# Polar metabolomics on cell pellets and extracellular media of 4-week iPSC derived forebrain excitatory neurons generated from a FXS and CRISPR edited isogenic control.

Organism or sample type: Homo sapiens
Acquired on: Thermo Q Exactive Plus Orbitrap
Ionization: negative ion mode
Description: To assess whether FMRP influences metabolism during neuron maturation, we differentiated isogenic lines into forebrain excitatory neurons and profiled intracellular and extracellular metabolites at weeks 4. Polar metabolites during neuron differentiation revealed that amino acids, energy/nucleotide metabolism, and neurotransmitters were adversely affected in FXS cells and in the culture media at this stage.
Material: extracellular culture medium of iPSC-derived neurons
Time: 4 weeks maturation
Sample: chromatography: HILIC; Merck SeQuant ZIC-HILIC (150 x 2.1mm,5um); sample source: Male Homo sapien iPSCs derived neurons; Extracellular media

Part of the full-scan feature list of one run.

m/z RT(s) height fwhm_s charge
161.008 362 2.7e5 13 -
305.032 362 1.8e5 25 -
174.954 362 1.2e5 22 -
263.077 363 2.5e5 13 1
252.085 365 1.1e5 16 -
293.115 365 8.4e4 12 -
162.959 366 1.9e5 33 -
146.024 366 1.7e5 100 -
116.927 368 1.3e5 80 -
90.970 368 9.5e4 40 -
215.067 369 1.8e5 16 -
151.018 369 8.4e4 9 -
117.019 371 2.1e5 12 -
143.035 371 1.2e5 7 -
117.055 371 1.1e5 49 -
189.041 371 9.1e4 20 -
129.018 372 2.8e5 14 -
173.007 372 2.4e5 14 -
152.022 372 2.2e5 14 -
228.932 372 1.2e5 16 -
191.019 374 2.6e5 13 -
154.086 374 1.7e5 50 -
325.042 374 1.1e5 9 1
213.000 374 1.0e5 10 -
76.987 374 8.7e4 16 -
148.062 375 1.5e5 27 -
80.010 375 1.1e5 44 -
214.021 375 9.1e4 12 -
389.125 376 3.0e5 17 1
171.040 376 1.4e5 22 -
187.097 378 1.6e5 27 -
217.072 378 1.5e5 21 -
108.044 378 1.3e5 47 -
207.088 378 9.6e4 13 -
108.019 379 6.6e5 20 -
116.065 379 5.1e5 10 -
114.018 379 3.0e5 36 -
150.030 379 2.8e5 23 -
205.073 379 2.1e5 23 -
115.014 379 1.8e5 19 -
